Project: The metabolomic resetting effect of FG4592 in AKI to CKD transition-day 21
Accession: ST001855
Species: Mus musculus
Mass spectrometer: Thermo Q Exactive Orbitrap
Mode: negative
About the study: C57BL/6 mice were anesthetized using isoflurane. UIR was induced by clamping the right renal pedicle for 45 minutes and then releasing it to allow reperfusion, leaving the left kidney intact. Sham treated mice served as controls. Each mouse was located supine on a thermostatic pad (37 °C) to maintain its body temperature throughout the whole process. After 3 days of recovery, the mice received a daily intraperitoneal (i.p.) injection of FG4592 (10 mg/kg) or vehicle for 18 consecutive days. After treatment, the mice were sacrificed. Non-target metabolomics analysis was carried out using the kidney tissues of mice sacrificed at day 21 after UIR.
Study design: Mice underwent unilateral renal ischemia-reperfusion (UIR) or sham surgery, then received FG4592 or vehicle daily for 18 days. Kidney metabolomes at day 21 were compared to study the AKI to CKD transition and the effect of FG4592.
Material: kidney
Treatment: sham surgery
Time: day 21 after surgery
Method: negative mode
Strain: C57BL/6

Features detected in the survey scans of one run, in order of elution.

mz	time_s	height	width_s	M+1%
236.939	92	2.7e5	7	-
283.104	92	2.6e5	7	-
215.044	92	2.5e5	5	-
622.784	92	2.3e5	5	-
391.114	92	2.1e5	7	-
324.935	92	1.7e5	5	-
125.023	92	1.6e5	33	-
220.965	92	1.2e5	5	-
255.073	92	1.1e5	7	-
227.077	92	1.0e5	10	-
164.057	92	8.8e4	71	-
207.051	93	5.2e5	16	-
336.876	93	4.7e5	7	-
393.042	93	3.0e5	4	-
155.045	93	1.6e5	18	-
341.028	94	5.0e5	6	-
337.096	94	4.6e5	7	-
386.131	94	1.8e5	4	-
336.099	94	1.2e5	4	-
116.034	96	5.5e5	11	-
122.023	96	5.4e5	43	-
247.063	96	5.2e5	7	-
155.058	96	5.1e5	6	-
317.147	96	5.0e5	6	-
189.087	96	4.9e5	6	-
239.077	96	4.3e5	9	-
350.157	96	3.1e5	5	-
334.126	96	3.1e5	5	-
174.101	96	3.0e5	8	-
364.137	96	2.4e5	5	-
136.050	96	1.8e5	5	-
263.125	96	1.4e5	9	-
173.097	96	1.3e5	6	-
385.173	96	1.3e5	6	-
173.095	96	1.1e5	9	-
253.093	96	9.9e4	14	-
297.120	96	6.5e4	20	-
285.120	96	6.0e4	14	-
133.049	97	5.5e5	9	-
147.065	97	4.5e5	8	-
377.169	97	4.3e5	6	-
156.077	97	3.8e5	9	-
137.034	97	3.6e5	8	-
225.099	97	3.4e5	5	-
188.056	97	3.1e5	5	-
245.126	97	3.1e5	5	-
156.065	97	2.6e5	12	-
347.217	97	2.2e5	6	-
415.140	97	2.0e5	6	-
227.104	97	2.0e5	12	-
154.066	97	1.9e5	6	-
185.093	97	1.8e5	5	-
369.199	97	9.0e4	6	-
141.018	97	7.3e4	59	-
340.126	97	6.5e4	8	-
192.033	99	5.6e5	6	-
91.002	99	4.9e5	9	-
187.108	99	4.6e5	5	-
252.120	99	4.5e5	8	-
255.988	99	4.4e5	8	9
380.138	99	4.1e5	6	-
378.122	99	3.7e5	6	-
146.081	99	3.5e5	9	-
335.158	99	3.1e5	6	-
258.057	99	2.7e5	6	-
349.126	99	2.7e5	6	-
316.116	99	2.4e5	6	-
353.157	99	2.3e5	6	-
210.098	99	2.2e5	8	-
206.114	99	1.4e5	8	-
100.039	99	1.2e5	15	-
218.067	99	1.2e5	8	-
379.141	99	1.1e5	6	-
219.110	99	1.1e5	6	-
141.066	99	1.0e5	6	-
271.082	99	5.7e4	8	-
193.071	99	4.8e4	14	-
241.060	99	4.1e4	12	-
222.098	100	5.5e5	9	-
387.116	100	4.9e5	8	-
382.101	100	4.9e5	6	-
350.127	100	4.6e5	8	-
147.029	100	4.2e5	26	-
325.126	100	4.0e5	6	-
159.077	100	2.7e5	5	-
366.189	100	2.6e5	9	-
284.126	100	2.6e5	5	-
258.075	100	2.5e5	6	-
305.147	100	2.2e5	8	-
392.169	100	1.8e5	5	-
204.087	100	1.5e5	8	-
341.157	100	1.3e5	6	-
286.105	100	1.1e5	9	-
173.081	100	1.0e5	22	-
327.141	100	8.0e4	6	-
368.204	100	6.6e4	8	-
126.055	100	4.5e4	25	-
549.169	102	5.5e5	5	-
174.076	102	4.9e5	6	-
132.065	102	4.2e5	11	-
